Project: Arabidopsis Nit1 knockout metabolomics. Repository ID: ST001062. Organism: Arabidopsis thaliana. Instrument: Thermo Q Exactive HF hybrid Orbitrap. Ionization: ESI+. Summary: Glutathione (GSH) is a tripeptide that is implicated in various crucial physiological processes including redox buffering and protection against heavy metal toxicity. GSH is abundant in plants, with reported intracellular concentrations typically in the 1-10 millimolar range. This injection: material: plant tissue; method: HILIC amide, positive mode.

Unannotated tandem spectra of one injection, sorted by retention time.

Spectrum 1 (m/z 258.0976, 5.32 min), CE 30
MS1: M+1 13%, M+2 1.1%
# Strong, above 20% of base peak
96.0445

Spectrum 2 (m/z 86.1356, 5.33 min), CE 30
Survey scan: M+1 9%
# Strong, above 20% of base peak
58.0655; 68.0494; 69.0337; 69.0700

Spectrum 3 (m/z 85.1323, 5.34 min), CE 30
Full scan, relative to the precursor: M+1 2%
# Strong, above 20% of base peak
66.1156; 68.1296; 85.1323

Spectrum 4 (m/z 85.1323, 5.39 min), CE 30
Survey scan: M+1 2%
# Strong, above 20% of base peak
51.0438; 66.9098

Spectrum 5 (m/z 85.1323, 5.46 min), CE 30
# Strong, above 20% of base peak
57.0338
# Weak, below 20%
55.0182; 68.0498

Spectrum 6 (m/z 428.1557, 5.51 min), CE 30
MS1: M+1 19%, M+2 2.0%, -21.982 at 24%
# Strong, above 20% of base peak
88.0758
# Weak, below 20%
70.0652; 179.1103

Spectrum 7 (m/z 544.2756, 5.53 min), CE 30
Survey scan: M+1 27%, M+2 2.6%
# Strong, above 20% of base peak
88.0758
# Weak, below 20%
70.0653

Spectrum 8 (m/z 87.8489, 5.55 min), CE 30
# Strong, above 20% of base peak
70.0653
# Weak, below 20%
68.0497

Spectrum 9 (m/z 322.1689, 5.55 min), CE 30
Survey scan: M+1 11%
# Strong, above 20% of base peak
88.0758
# Weak, below 20%
189.0946; 235.1001

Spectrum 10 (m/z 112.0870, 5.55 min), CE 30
# Strong, above 20% of base peak
70.0653

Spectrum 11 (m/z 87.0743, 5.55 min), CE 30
# Strong, above 20% of base peak
70.0653
# Weak, below 20%
68.0498

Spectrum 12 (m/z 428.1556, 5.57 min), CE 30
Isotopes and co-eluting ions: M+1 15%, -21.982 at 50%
# Strong, above 20% of base peak
88.0758
# Weak, below 20%
70.0653; 179.1103

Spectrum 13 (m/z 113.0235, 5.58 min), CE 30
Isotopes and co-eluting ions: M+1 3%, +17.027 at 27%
# Strong, above 20% of base peak
113.0234
# Weak, below 20%
67.0181; 70.0653; 71.0685; 95.0130

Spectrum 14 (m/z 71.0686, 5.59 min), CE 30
# Strong, above 20% of base peak
71.0686
# Weak, below 20%
69.0531

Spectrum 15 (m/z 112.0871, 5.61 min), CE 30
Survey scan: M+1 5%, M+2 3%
# Strong, above 20% of base peak
70.0653

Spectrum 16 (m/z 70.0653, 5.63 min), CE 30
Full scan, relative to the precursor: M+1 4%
# Strong, above 20% of base peak
70.0653
# Weak, below 20%
68.0496

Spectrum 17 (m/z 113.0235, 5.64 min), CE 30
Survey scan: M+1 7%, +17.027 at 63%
# Strong, above 20% of base peak
113.0234
# Weak, below 20%
67.0180; 70.0653; 71.0687; 95.0128; 96.0275

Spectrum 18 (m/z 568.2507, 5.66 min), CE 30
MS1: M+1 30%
# Strong, above 20% of base peak
112.0506

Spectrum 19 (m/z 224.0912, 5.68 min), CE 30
# Strong, above 20% of base peak
112.0507; 113.0545
# Weak, below 20%
113.0482

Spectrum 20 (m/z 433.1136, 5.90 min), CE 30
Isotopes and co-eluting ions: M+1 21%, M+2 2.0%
# Strong, above 20% of base peak
287.0552

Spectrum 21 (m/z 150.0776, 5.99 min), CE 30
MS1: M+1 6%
# Strong, above 20% of base peak
150.0776
# Weak, below 20%
150.0995; 150.1064

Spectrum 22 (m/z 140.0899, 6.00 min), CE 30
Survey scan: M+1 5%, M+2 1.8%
# Strong, above 20% of base peak
140.0899
# Weak, below 20%
70.0654; 96.0444; 97.0841; 113.0790

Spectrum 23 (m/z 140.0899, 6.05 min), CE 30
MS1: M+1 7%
# Strong, above 20% of base peak
140.0899
# Weak, below 20%
95.0686; 97.0841; 113.0790

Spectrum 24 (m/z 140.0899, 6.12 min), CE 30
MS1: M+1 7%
# Strong, above 20% of base peak
140.0899
# Weak, below 20%
97.0840; 113.0790

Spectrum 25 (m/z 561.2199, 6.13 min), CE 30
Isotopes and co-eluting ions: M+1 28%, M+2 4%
# Strong, above 20% of base peak
60.0559

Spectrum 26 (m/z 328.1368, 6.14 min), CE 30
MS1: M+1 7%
# Strong, above 20% of base peak
60.0559

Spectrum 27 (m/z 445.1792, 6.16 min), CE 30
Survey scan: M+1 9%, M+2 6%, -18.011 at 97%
# Strong, above 20% of base peak
60.0559
# Weak, below 20%
197.1165

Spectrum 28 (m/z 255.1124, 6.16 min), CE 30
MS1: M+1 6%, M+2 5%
# Strong, above 20% of base peak
60.0559
# Weak, below 20%
124.0394

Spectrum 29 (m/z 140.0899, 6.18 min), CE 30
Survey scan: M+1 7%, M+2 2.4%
# Strong, above 20% of base peak
140.0899
# Weak, below 20%
97.0841; 113.0790

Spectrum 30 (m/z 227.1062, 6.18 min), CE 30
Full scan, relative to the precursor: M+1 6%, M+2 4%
# Strong, above 20% of base peak
196.0640

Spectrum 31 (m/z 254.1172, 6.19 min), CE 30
# Strong, above 20% of base peak
59.0607

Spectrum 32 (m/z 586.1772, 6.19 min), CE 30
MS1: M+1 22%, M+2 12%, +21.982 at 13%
# Strong, above 20% of base peak
196.0639
# Weak, below 20%
391.1205

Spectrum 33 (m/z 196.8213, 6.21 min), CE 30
# Strong, above 20% of base peak
100.0759; 101.0792; 115.0950
# Weak, below 20%
108.0119; 153.0411

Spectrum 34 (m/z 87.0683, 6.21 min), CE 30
# Strong, above 20% of base peak
51.4582; 52.4371; 63.7461; 66.9164

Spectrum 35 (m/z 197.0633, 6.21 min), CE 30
# Strong, above 20% of base peak
197.0667
# Weak, below 20%
100.0758; 101.0792; 108.0113; 115.0949; 153.0412

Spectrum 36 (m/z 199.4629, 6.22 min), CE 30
# Strong, above 20% of base peak
100.0759; 101.0792; 115.0949
# Weak, below 20%
71.0686; 110.0073; 154.0330; 155.0365

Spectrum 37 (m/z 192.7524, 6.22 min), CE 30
# Strong, above 20% of base peak
68.1908; 161.0600

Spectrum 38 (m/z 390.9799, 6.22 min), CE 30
# Strong, above 20% of base peak
196.0639

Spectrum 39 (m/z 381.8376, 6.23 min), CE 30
# Strong, above 20% of base peak
67.9954; 115.1242; 121.0647; 148.0598

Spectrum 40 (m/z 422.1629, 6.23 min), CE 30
# Strong, above 20% of base peak
196.0641
# Weak, below 20%
227.1062

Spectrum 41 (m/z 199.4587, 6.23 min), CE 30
# Strong, above 20% of base peak
100.0760; 101.0792; 115.0950
# Weak, below 20%
71.0687; 110.0070; 154.0331; 155.0365

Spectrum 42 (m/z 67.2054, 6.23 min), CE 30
# Strong, above 20% of base peak
52.3102; 57.2163

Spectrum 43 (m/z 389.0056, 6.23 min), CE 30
# Strong, above 20% of base peak
194.1545
# Weak, below 20%
134.0638; 196.0646; 334.1898

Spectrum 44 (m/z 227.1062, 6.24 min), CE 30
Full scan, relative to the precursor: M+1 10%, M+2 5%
# Strong, above 20% of base peak
196.0640

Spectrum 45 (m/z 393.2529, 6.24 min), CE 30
# Strong, above 20% of base peak
196.0641; 198.0592
# Weak, below 20%
197.0672

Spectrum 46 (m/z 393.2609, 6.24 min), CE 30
# Strong, above 20% of base peak
196.0640; 198.0593
# Weak, below 20%
197.0672

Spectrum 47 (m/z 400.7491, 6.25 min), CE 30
# Strong, above 20% of base peak
51.5176; 57.1270; 70.9580; 73.5609; 124.8511; 216.7227; 218.8922

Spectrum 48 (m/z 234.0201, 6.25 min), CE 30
# Strong, above 20% of base peak
234.0200
# Weak, below 20%
104.9318

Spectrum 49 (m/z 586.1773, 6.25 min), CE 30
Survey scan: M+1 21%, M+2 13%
# Strong, above 20% of base peak
196.0640
# Weak, below 20%
391.1207

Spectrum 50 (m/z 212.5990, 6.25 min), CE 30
# Strong, above 20% of base peak
196.0643
# Weak, below 20%
55.9765; 57.6499; 61.0815; 77.3714; 142.4464

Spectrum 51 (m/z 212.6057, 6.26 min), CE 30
# Strong, above 20% of base peak
196.0639
# Weak, below 20%
68.4599; 74.8499

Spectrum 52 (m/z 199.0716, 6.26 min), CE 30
# Strong, above 20% of base peak
100.0758; 101.0792; 115.0950
# Weak, below 20%
71.0684; 154.0331; 155.0363

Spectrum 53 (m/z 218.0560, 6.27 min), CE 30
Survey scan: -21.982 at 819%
# Strong, above 20% of base peak
114.0916; 145.0014

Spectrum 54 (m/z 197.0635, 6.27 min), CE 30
# Strong, above 20% of base peak
197.0668
# Weak, below 20%
100.0759; 101.0792; 108.0117; 115.0950; 153.0413

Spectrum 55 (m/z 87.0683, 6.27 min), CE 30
# Strong, above 20% of base peak
62.9941; 75.5664

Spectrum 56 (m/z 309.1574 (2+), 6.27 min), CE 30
# Strong, above 20% of base peak
173.0523; 202.5889; 225.0759; 275.0916; 279.6205; 309.1572
# Weak, below 20%
59.0733; 60.0811; 86.0965; 104.1070; 129.0258; 151.0390; 180.5758; 181.0498; 226.0795; 276.0951; 280.1221; 334.1654

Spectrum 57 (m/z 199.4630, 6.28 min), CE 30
# Strong, above 20% of base peak
100.0759; 101.0792; 115.0951
# Weak, below 20%
71.0685; 110.0077; 155.0366

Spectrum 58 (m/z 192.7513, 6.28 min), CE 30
# Strong, above 20% of base peak
105.0703; 133.0643; 161.0600
# Weak, below 20%
98.8721

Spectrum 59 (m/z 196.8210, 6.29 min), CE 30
# Strong, above 20% of base peak
100.0758; 101.0792; 115.0949
# Weak, below 20%
152.0384; 153.0412

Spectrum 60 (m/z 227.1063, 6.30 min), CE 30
# Strong, above 20% of base peak
196.0640
